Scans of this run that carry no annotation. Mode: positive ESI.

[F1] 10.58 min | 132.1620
mass <- c(104.8840, 116.1170, 116.9091, 127.1550, 127.9041)
RelativeIntensity <- c(54, 34, 43, 100, 23)

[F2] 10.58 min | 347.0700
mass <- c(235.1351, 236.0880, 249.0671, 265.0871, 266.1051, 267.0831, 283.1160, 319.0170, 329.1551)
RelativeIntensity <- c(100, 15, 4, 33, 33, 7, 3, 2, 2)

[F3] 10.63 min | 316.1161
mass <- c(130.1091, 188.1170, 205.0021, 205.8231, 270.0641, 271.0621, 280.0731, 280.8960, 298.0821, 298.9951)
RelativeIntensity <- c(100, 14, 26, 4, 69, 7, 29, 6, 60, 9)

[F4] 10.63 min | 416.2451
mass <- c(144.1601, 161.1971, 171.0310, 242.0801, 246.1870, 270.1141, 271.1951, 313.1590, 314.0560, 341.1691, 342.2450, 359.3000, 397.0181)
RelativeIntensity <- c(3, 3, 10, 9, 5, 21, 4, 19, 5, 100, 22, 3, 2)

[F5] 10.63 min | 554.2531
mass <- c(242.0850, 270.1041, 271.2240, 286.1920, 313.2341, 313.9871, 326.9570, 340.0120, 341.1611, 342.1480, 343.1481, 353.0590, 384.1780, 428.1670, 440.2310, 454.2021, 455.0620, 456.2350, 457.0150, 483.2580, 484.2090, 527.3461)
RelativeIntensity <- c(3, 5, 4, 3, 11, 4, 2, 5, 100, 14, 3, 3, 7, 3, 4, 5, 6, 4, 2, 77, 4, 4)

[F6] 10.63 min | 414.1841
mass <- c(169.0910, 171.0610, 244.0741, 244.9781, 268.1071, 301.1400, 311.2120, 339.1981, 340.1350, 396.1891)
RelativeIntensity <- c(15, 3, 84, 13, 6, 7, 15, 100, 15, 4)

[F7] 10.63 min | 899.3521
mass <- c(414.1721, 611.2321, 656.2170, 657.1650, 713.1800, 727.3441, 770.1931, 783.2801, 785.5350, 818.0731, 824.2701, 826.2600, 854.2551, 855.2191, 862.3021, 863.2451, 864.1721, 871.3290, 880.2600, 881.3320, 890.3491, 891.3170)
RelativeIntensity <- c(20, 13, 34, 21, 13, 14, 12, 15, 15, 13, 37, 13, 15, 20, 17, 31, 15, 20, 64, 100, 13, 12)

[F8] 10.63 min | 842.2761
mass <- c(479.2431, 525.0950, 526.1720, 542.0281, 644.3021, 672.2731, 675.1770, 677.1480, 711.2060, 713.3831, 714.2700, 729.2651, 730.3311, 755.2101, 793.6460, 796.4691, 798.3411, 806.1550, 814.3600, 815.2340, 824.2791, 825.3021)
RelativeIntensity <- c(12, 30, 9, 13, 15, 21, 9, 17, 25, 12, 14, 55, 20, 12, 12, 11, 16, 12, 100, 33, 69, 65)

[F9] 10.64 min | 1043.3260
mass <- c(483.2691, 501.2501, 561.2441, 614.2770, 671.2820, 726.3871, 743.1470, 827.3900, 828.2551, 841.2291, 844.3181, 897.1801, 898.3121, 915.3071, 968.3420, 969.2731, 997.2850, 1007.3820, 1015.2921, 1016.3320, 1025.3241, 1026.4420)
RelativeIntensity <- c(6, 7, 13, 7, 7, 8, 8, 6, 7, 6, 11, 9, 11, 22, 8, 10, 7, 11, 18, 9, 100, 27)

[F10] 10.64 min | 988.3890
mass <- c(318.0780, 418.1810, 447.1620, 455.2570, 483.1960, 484.1801, 505.2381, 506.2501, 507.2721, 517.1890, 585.2501, 601.2330, 653.2600, 772.3101, 773.4091, 782.3020, 783.2701, 800.3051, 801.3801, 802.5261, 970.6851, 971.4290)
RelativeIntensity <- c(4, 4, 4, 15, 22, 6, 5, 21, 4, 6, 7, 3, 6, 10, 7, 20, 17, 100, 28, 4, 10, 6)

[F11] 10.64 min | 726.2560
mass <- c(440.2461, 483.3911, 499.2071, 511.1581, 524.2960, 554.2770, 580.2711, 595.0801, 598.2211, 623.9570, 633.2630, 651.2191, 652.3160, 655.1801, 656.2940, 680.1970, 681.3410, 697.3940, 698.2480, 699.2070, 708.1851, 709.1641)
RelativeIntensity <- c(8, 19, 8, 18, 15, 9, 37, 8, 36, 14, 8, 53, 12, 11, 8, 15, 14, 13, 59, 20, 100, 48)

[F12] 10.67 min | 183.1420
mass <- c(70.0090, 86.0881, 127.1451, 138.1631, 139.1741, 155.0881, 156.1361)
RelativeIntensity <- c(4, 2, 14, 100, 6, 89, 8)

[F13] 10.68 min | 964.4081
mass <- c(353.1311, 381.2551, 438.1750, 509.2070, 523.2991, 549.2180, 551.3051, 577.5931, 595.3510, 605.2720, 622.3611, 661.4791, 662.3930, 679.2520, 680.3420, 776.3580, 778.4761, 794.3691, 795.4521, 851.3160, 946.3921, 947.3750)
RelativeIntensity <- c(19, 42, 14, 23, 42, 13, 72, 20, 20, 15, 59, 80, 20, 100, 27, 17, 35, 94, 53, 16, 65, 23)

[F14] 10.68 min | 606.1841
mass <- c(462.3120, 464.0520, 475.1110, 490.1671, 491.0831, 492.1971, 532.3431, 541.1060, 543.1151, 560.2870, 561.2560, 563.3651, 569.1301, 570.3060, 571.1891, 577.2441, 578.2921, 579.2891, 587.2080, 588.1761, 589.1080, 596.8871)
RelativeIntensity <- c(13, 11, 13, 13, 19, 11, 12, 14, 21, 13, 28, 18, 18, 16, 27, 16, 42, 16, 74, 100, 65, 27)

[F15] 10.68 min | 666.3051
mass <- c(351.0641, 353.0700, 381.1441, 382.1390, 452.1710, 453.3321, 480.2691, 481.1981, 492.1400, 493.2881, 496.2230, 497.2621, 536.2160, 538.3310, 563.2241, 567.1661, 591.2300, 620.2441, 621.4481, 638.3550, 648.2921, 649.2891)
RelativeIntensity <- c(5, 4, 24, 12, 10, 11, 78, 24, 6, 4, 24, 6, 4, 5, 5, 7, 14, 19, 7, 18, 100, 20)

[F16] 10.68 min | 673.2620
mass <- c(243.0300, 318.3111, 338.2861, 356.1841, 357.1131, 383.9581, 402.9311, 470.2320, 488.1180, 489.1991, 503.2191, 504.2350, 531.1851, 532.2791, 541.1430, 559.1600, 560.2070, 582.9110, 587.3180, 636.0780, 655.2061, 664.6520)
RelativeIntensity <- c(4, 5, 4, 95, 16, 4, 4, 3, 5, 4, 19, 5, 24, 11, 3, 100, 33, 5, 4, 5, 16, 3)

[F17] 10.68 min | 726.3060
mass <- c(354.0890, 372.0441, 443.0991, 483.1590, 484.1901, 553.6291, 580.1730, 598.2281, 599.2390, 611.2841, 623.2001, 627.0840, 637.2711, 651.3450, 655.2760, 680.2891, 681.2420, 690.1820, 698.2950, 699.2200, 708.2651, 709.1470)
RelativeIntensity <- c(4, 3, 5, 4, 6, 3, 12, 16, 5, 5, 4, 3, 8, 15, 4, 10, 8, 7, 25, 10, 100, 20)

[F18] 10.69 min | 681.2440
mass <- c(269.1280, 395.2211, 481.1941, 493.1631, 567.1371, 583.0251, 603.4020, 605.3431, 611.2361, 614.2000, 636.3201, 637.3881, 644.1820, 645.1771, 646.1021, 650.6251, 652.2300, 653.1310, 654.0350, 662.3521, 663.1890, 664.2770)
RelativeIntensity <- c(10, 11, 15, 9, 11, 16, 12, 12, 10, 10, 14, 18, 10, 25, 21, 27, 25, 11, 12, 36, 100, 52)

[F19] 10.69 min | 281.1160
mass <- c(120.0941, 166.1131, 235.1141, 236.0491, 253.1361, 263.0741, 264.0621)
RelativeIntensity <- c(22, 19, 100, 13, 2, 19, 2)

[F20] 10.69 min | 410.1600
mass <- c(120.1001, 166.0221, 278.1160, 297.0601, 347.1411, 350.1581, 351.1450, 352.1371, 353.1151, 362.0641, 363.1551, 364.1490, 365.0731, 374.1230, 379.1181, 380.1721, 381.1820, 382.1290, 383.0580, 391.1461, 392.1040, 393.1301)
RelativeIntensity <- c(12, 10, 10, 10, 9, 15, 11, 24, 10, 12, 24, 76, 30, 13, 13, 8, 49, 75, 11, 68, 100, 49)

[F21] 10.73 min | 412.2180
mass <- c(271.2861, 299.1381, 367.2081, 384.2411, 385.2380, 394.2191)
RelativeIntensity <- c(3, 25, 11, 100, 7, 12)

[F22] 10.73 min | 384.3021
mass <- c(188.1230, 197.1360, 211.0781, 239.1801, 254.1711, 271.2160, 272.2131, 299.2041, 300.1011, 310.2480, 311.2250, 339.2281, 341.1991, 366.2301, 367.2211, 368.2681)
RelativeIntensity <- c(4, 5, 5, 20, 2, 15, 5, 36, 3, 37, 4, 13, 3, 13, 100, 17)

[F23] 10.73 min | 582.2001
mass <- c(353.2520, 413.2901, 415.3260, 450.2271, 452.3210, 467.1790, 475.1391, 507.1910, 533.2130, 535.2200, 537.2361, 545.1940, 548.5750, 553.3691, 554.4761, 555.3430, 563.2640, 564.3621, 565.1531, 571.0760, 572.2681, 574.0641)
RelativeIntensity <- c(20, 16, 13, 20, 18, 17, 17, 17, 13, 22, 16, 26, 19, 47, 38, 30, 60, 100, 71, 17, 23, 18)

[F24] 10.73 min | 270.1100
mass <- c(106.0641, 125.0821, 132.1651, 139.1490, 153.0131, 159.0831, 159.9730, 201.2291, 225.1311, 226.0950, 227.1251, 241.1091, 242.0601, 252.1411, 253.1361, 254.1191)
RelativeIntensity <- c(3, 4, 32, 6, 5, 7, 2, 2, 63, 12, 5, 3, 2, 40, 100, 19)

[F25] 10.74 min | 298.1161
mass <- c(130.0381, 186.9791, 214.9840, 224.1581, 225.1451, 226.0611, 228.2011, 235.0020, 237.0491, 238.0660, 252.1421, 253.1941, 254.1501, 255.0331, 256.0651, 261.1801, 269.0200, 270.1060, 271.0420, 279.1211, 280.1241, 281.0400)
RelativeIntensity <- c(69, 7, 6, 2, 7, 4, 3, 4, 4, 4, 28, 12, 6, 4, 8, 3, 8, 51, 7, 6, 100, 8)

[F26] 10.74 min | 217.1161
mass <- c(70.0521, 99.0710, 120.0451, 148.0740, 172.1371, 173.1031, 188.0751, 189.1351, 190.1171, 199.0810, 200.0790)
RelativeIntensity <- c(29, 2, 14, 3, 100, 9, 3, 23, 2, 4, 3)

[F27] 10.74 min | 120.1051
mass <- c(91.1390, 93.0310, 103.1681, 114.0650)
RelativeIntensity <- c(20, 100, 40, 16)

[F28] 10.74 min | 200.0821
mass <- c(72.9970, 85.9941, 88.0011, 91.0000, 103.0430, 128.9400, 129.9921, 131.0321, 142.1350, 143.0191, 144.0861, 144.9660, 154.1220, 156.1580, 156.8890, 158.1300, 159.0820, 170.9741, 172.1531, 172.9751, 182.0700, 183.8341)
RelativeIntensity <- c(2, 16, 13, 3, 3, 2, 2, 100, 3, 4, 5, 2, 47, 2, 17, 8, 3, 22, 45, 5, 11, 8)

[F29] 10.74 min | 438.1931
mass <- c(211.2211, 225.0870, 228.1561, 240.0500, 268.1291, 353.2251, 354.2681, 381.1451, 382.1060, 393.2901, 410.2010, 411.1230, 420.1700)
RelativeIntensity <- c(2, 5, 3, 7, 4, 50, 4, 76, 12, 4, 100, 22, 7)

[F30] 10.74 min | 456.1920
mass <- c(270.1981, 286.2071, 327.1551, 339.1371, 343.1971, 353.1211, 357.1020, 381.1760, 410.1511, 411.2681, 428.2241, 429.1421, 438.1501, 439.0601)
RelativeIntensity <- c(3, 17, 2, 15, 3, 2, 2, 2, 5, 3, 25, 2, 100, 14)

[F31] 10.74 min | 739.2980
mass <- c(417.2081, 524.1600, 549.7491, 603.7490, 608.1711, 609.1641, 664.3221, 672.2560, 673.1281, 680.5201, 685.3030, 694.1551, 695.1510, 702.2551, 703.2801, 710.4200, 711.2391, 712.2780, 720.2291, 721.3911, 722.2860, 723.2581)
RelativeIntensity <- c(13, 12, 12, 13, 45, 20, 14, 15, 14, 16, 21, 14, 21, 31, 34, 15, 40, 12, 28, 100, 51, 13)

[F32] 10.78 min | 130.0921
mass <- c(84.0330, 103.0030, 111.0491, 113.0110, 117.0321)
RelativeIntensity <- c(61, 50, 100, 87, 60)

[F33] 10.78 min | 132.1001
mass <- c(94.9950, 103.1270, 115.0240, 117.1060, 127.9061)
RelativeIntensity <- c(9, 13, 9, 100, 14)

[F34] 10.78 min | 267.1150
mass <- c(155.0510, 167.1001, 169.0470, 170.0040, 193.1371, 195.0951, 197.1841, 207.1331, 208.1660, 211.1010, 221.1321, 223.0961, 224.0001, 237.1060, 238.1331, 239.1311, 240.0621, 248.2031, 249.0821, 249.8911)
RelativeIntensity <- c(6, 2, 8, 8, 4, 3, 2, 7, 3, 15, 30, 100, 3, 2, 12, 36, 4, 4, 78, 3)

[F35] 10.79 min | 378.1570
mass <- c(122.0181, 128.1530, 139.0621, 157.0541, 167.1951, 185.1041, 195.1271, 196.0380, 213.0761, 213.8141, 223.1551, 265.1290, 332.1290, 360.1591, 361.0771)
RelativeIntensity <- c(4, 7, 17, 7, 22, 15, 100, 7, 71, 10, 16, 12, 10, 28, 4)

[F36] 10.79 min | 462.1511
mass <- c(251.1411, 261.1741, 269.1141, 279.1400, 297.1271, 297.9271, 336.1390, 346.1351, 347.0860, 349.0540, 396.0611, 402.1811, 414.2891, 416.1710, 417.1790, 426.1470, 427.2501, 432.1780, 433.1880, 434.2531, 444.1641, 445.1480)
RelativeIntensity <- c(5, 11, 16, 10, 33, 4, 19, 23, 4, 5, 3, 16, 9, 20, 5, 31, 9, 32, 5, 4, 100, 16)

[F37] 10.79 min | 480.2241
mass <- c(320.0670, 336.1670, 364.2401, 393.1620, 414.1720, 415.2161, 417.0920, 426.2561, 433.1360, 434.2821, 435.2350, 437.1831, 443.2021, 444.2241, 445.0830, 451.1880, 452.1490, 453.2210, 461.2231, 462.1980, 463.0910, 464.2251)
RelativeIntensity <- c(4, 4, 6, 4, 28, 5, 5, 8, 9, 8, 9, 5, 4, 18, 7, 16, 17, 15, 23, 100, 25, 4)

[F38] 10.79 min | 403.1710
mass <- c(278.1041, 306.0981, 374.3851, 375.1651, 376.1440)
RelativeIntensity <- c(2, 38, 17, 100, 3)

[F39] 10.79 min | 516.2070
mass <- c(350.0630, 401.1171, 403.1351, 404.3751, 419.2551, 441.2231, 444.1490, 455.0670, 459.1360, 470.1681, 471.2400, 472.0710, 473.0591, 480.0271, 481.3260, 487.2591, 488.1150, 489.1151, 497.3340, 498.2510, 499.1211, 500.1181)
RelativeIntensity <- c(12, 10, 46, 9, 12, 17, 9, 10, 22, 21, 21, 23, 14, 17, 11, 15, 28, 24, 56, 100, 64, 13)

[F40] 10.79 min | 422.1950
mass <- c(292.0031, 293.0550, 306.2220, 309.0710, 310.1051, 353.0041, 357.1280, 361.6611, 365.1360, 376.2631, 377.1341, 378.1580, 393.1920, 394.2031, 395.1861, 403.1211, 404.1880, 405.2101)
RelativeIntensity <- c(3, 2, 2, 7, 3, 4, 2, 2, 4, 5, 18, 3, 7, 100, 21, 5, 12, 14)

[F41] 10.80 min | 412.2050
mass <- c(127.1031, 172.0180, 183.1330, 211.1741, 223.1271, 241.1540, 280.9921, 286.0830, 298.1261, 299.0771, 309.1431, 326.0430, 327.2001, 337.1671, 349.1080, 367.2071, 377.0771, 383.1951, 393.2251, 394.2020, 395.1960, 396.0171)
RelativeIntensity <- c(2, 5, 4, 5, 5, 4, 5, 4, 46, 11, 21, 4, 19, 36, 11, 3, 14, 2, 6, 100, 38, 2)

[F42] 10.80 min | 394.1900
mass <- c(183.0751, 263.9801, 268.1911, 280.1790, 281.1660, 282.0681, 295.2621, 308.2881, 309.1060, 310.0791, 326.1051, 337.1761, 348.1421, 349.2031, 350.1450, 351.1400, 367.1490, 375.1660, 376.2511, 377.1770, 378.0760)
RelativeIntensity <- c(3, 2, 5, 15, 15, 3, 3, 3, 25, 6, 2, 3, 3, 100, 26, 3, 4, 2, 7, 45, 7)

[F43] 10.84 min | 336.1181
mass <- c(120.0930, 143.0751, 166.0751, 171.0651, 189.1191, 223.1000, 318.1530)
RelativeIntensity <- c(6, 38, 14, 100, 11, 25, 10)

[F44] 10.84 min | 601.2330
mass <- c(315.0150, 403.1521, 414.1320, 436.2850, 437.1750, 471.0081, 488.2331, 534.3540, 546.0991, 554.4891, 555.2100, 556.3431, 564.1310, 565.2300, 566.1630, 571.3080, 572.1451, 573.2980, 574.2101, 582.2361, 583.1830, 584.2131)
RelativeIntensity <- c(16, 18, 10, 72, 13, 11, 37, 17, 11, 15, 20, 11, 29, 25, 15, 15, 13, 100, 35, 42, 67, 33)

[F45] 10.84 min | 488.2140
mass <- c(187.9901, 278.8880, 295.9711, 299.1370, 316.1150, 318.1710, 341.1081, 347.3290, 347.9690, 354.0720, 375.2180, 386.2090, 443.2670, 459.1110, 460.2271, 461.1091, 470.1560, 471.2910)
RelativeIntensity <- c(7, 3, 2, 3, 2, 9, 16, 8, 4, 4, 25, 5, 3, 5, 100, 4, 33, 7)

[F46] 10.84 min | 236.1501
mass <- c(107.0880, 121.0871, 122.1531, 134.0801, 148.0751, 160.1141, 162.0811, 168.0801, 172.1761, 180.0821, 190.1130, 191.1150, 194.1471, 208.1741)
RelativeIntensity <- c(2, 4, 2, 11, 5, 3, 4, 2, 8, 5, 100, 13, 13, 17)

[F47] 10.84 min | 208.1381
mass <- c(80.0671, 106.0771, 118.0981, 122.1051, 124.0820, 134.0821, 136.1381, 140.0971, 148.0791, 152.0351, 160.1251, 162.1281, 166.0551, 172.1391, 178.1531, 190.0901)
RelativeIntensity <- c(2, 10, 4, 10, 4, 7, 5, 4, 42, 100, 21, 16, 32, 3, 10, 53)

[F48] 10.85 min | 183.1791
mass <- c(70.0170, 86.1181, 127.0941, 138.1551, 139.1291, 155.1550, 156.1231)
RelativeIntensity <- c(5, 3, 15, 95, 7, 100, 6)

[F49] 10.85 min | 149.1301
mass <- c(69.0120, 79.0441, 81.1131, 93.0591, 107.1201, 121.1291)
RelativeIntensity <- c(4, 4, 14, 61, 100, 90)

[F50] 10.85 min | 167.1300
mass <- c(71.0471, 93.1231, 95.1231, 107.1271, 109.1491, 121.1541, 123.1541, 149.1541)
RelativeIntensity <- c(11, 7, 15, 14, 17, 11, 14, 100)

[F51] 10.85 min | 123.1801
mass <- c(56.9011, 66.9831, 81.0721, 95.0581)
RelativeIntensity <- c(16, 15, 100, 27)

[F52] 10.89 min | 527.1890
mass <- c(241.0041, 270.0651, 371.1251, 380.1541, 381.0760, 408.1750, 409.1990, 430.1630, 452.0881, 453.2220, 456.1160, 461.1481, 470.2020, 481.2001, 482.1671, 483.1801, 491.1841, 498.2121, 499.1851, 500.1641, 509.1750, 510.2050)
RelativeIntensity <- c(5, 8, 7, 21, 6, 29, 6, 14, 9, 7, 7, 5, 7, 9, 15, 5, 6, 6, 100, 28, 57, 35)

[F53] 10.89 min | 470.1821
mass <- c(373.1131, 374.0410, 385.2201, 386.1901, 397.1950, 399.1501, 413.2231, 425.1041, 442.1611, 443.1891, 452.1441, 453.1290)
RelativeIntensity <- c(16, 4, 5, 3, 2, 13, 9, 4, 100, 29, 26, 7)

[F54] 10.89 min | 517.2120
mass <- c(231.2500, 270.1261, 271.1650, 287.0681, 288.1071, 344.3651, 345.0970, 370.1551, 389.2371, 391.1091, 398.1371, 402.3701, 442.1891, 443.1620, 448.0650, 472.2491, 474.1620, 488.2381, 498.4921, 499.1570, 500.1481, 501.1121)
RelativeIntensity <- c(4, 8, 8, 40, 9, 3, 2, 3, 8, 6, 13, 3, 16, 22, 3, 20, 4, 3, 3, 30, 100, 21)

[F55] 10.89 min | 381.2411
mass <- c(183.1490, 211.1811, 268.1540, 306.2840, 353.2601, 354.2341, 363.3011)
RelativeIntensity <- c(3, 6, 11, 2, 100, 19, 2)

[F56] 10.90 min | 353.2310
mass <- c(143.1271, 183.1361, 211.1631, 212.0560, 251.1970, 256.1820, 266.1831, 267.0080, 268.1451, 269.1011, 325.1551, 326.0591, 335.2661, 336.0990)
RelativeIntensity <- c(4, 32, 76, 4, 5, 10, 3, 2, 100, 10, 8, 3, 9, 5)

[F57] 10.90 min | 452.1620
mass <- c(294.9861, 324.0540, 327.1581, 336.1521, 338.1680, 339.1731, 345.1111, 381.1190, 383.2761, 388.1880, 389.1391, 391.0460, 405.0881, 406.0171, 407.1570, 408.1091, 423.0951, 424.1271, 425.1801, 433.1680, 434.2261, 435.2260)
RelativeIntensity <- c(7, 7, 9, 7, 12, 16, 8, 10, 45, 7, 15, 11, 13, 23, 24, 13, 51, 86, 31, 79, 100, 57)

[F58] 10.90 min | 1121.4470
mass <- c(384.0840, 480.2701, 483.3581, 511.1350, 675.2371, 724.2940, 764.3890, 824.0831, 834.3570, 852.3560, 894.3250, 923.3890, 951.0940, 995.1810, 1008.4211, 1019.4651, 1050.3590, 1093.4420, 1094.3611, 1095.2151, 1103.4260, 1104.4131)
RelativeIntensity <- c(6, 7, 11, 7, 5, 12, 6, 6, 13, 14, 8, 6, 7, 7, 16, 5, 12, 31, 10, 7, 100, 5)

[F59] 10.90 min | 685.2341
mass <- c(388.9390, 401.1731, 428.0700, 535.9401, 544.2080, 584.1220, 589.1670, 610.9100, 617.2551, 619.5450, 642.1390, 648.1891, 649.1990, 651.7860, 656.2831, 657.4581, 658.2660, 666.2781, 667.1920, 668.2841, 669.0341, 676.9341)
RelativeIntensity <- c(30, 18, 22, 18, 24, 29, 47, 26, 26, 38, 22, 37, 36, 26, 17, 25, 21, 100, 78, 53, 18, 22)

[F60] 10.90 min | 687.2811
mass <- c(349.9310, 374.1030, 401.4931, 450.3011, 484.2671, 523.8430, 569.0380, 573.1110, 589.3331, 590.2640, 592.6780, 617.3770, 622.0690, 640.2001, 642.1561, 650.6520, 657.3280, 658.3481, 659.1971, 668.1810, 669.1860, 670.1250)
RelativeIntensity <- c(17, 17, 23, 15, 37, 19, 15, 19, 83, 46, 20, 23, 15, 47, 50, 51, 20, 26, 36, 100, 59, 29)

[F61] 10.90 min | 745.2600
mass <- c(530.1531, 550.2770, 602.3030, 629.8311, 631.0800, 631.8951, 662.2161, 679.1920, 681.2090, 688.4191, 698.1420, 700.2401, 702.0301, 708.2730, 709.2340, 716.2451, 717.2051, 718.2690, 726.3071, 727.2971, 728.1930, 735.4401)
RelativeIntensity <- c(16, 14, 18, 11, 28, 13, 18, 17, 13, 13, 20, 19, 15, 12, 19, 17, 23, 39, 100, 55, 58, 11)

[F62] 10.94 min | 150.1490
mass <- c(67.9931, 79.9671, 83.0891, 94.0950, 106.0751, 107.0920, 120.0881, 122.1181, 123.0200, 132.1181, 133.0341)
RelativeIntensity <- c(8, 7, 33, 6, 100, 3, 2, 86, 4, 59, 3)

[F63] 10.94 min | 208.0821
mass <- c(80.0240, 108.0521, 150.1191, 162.0851, 164.0871, 180.1351, 190.1560)
RelativeIntensity <- c(2, 5, 25, 7, 3, 33, 100)

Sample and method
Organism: Trichophyton erinacei
Instrument: Orbitrap Fusion
Study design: Culture broth extracts of the dermatophyte Trichophyton erinacei type strain were profiled by LC-MS and molecular networking to detect beta-lactam antibiotics. A pure penicillin G standard was run for comparison.
Material: culture broth extract
Extract: HP-20 resin, acetone eluate
Strain: IMI 101051
Medium: Sabouraud dextrose broth
Dataset: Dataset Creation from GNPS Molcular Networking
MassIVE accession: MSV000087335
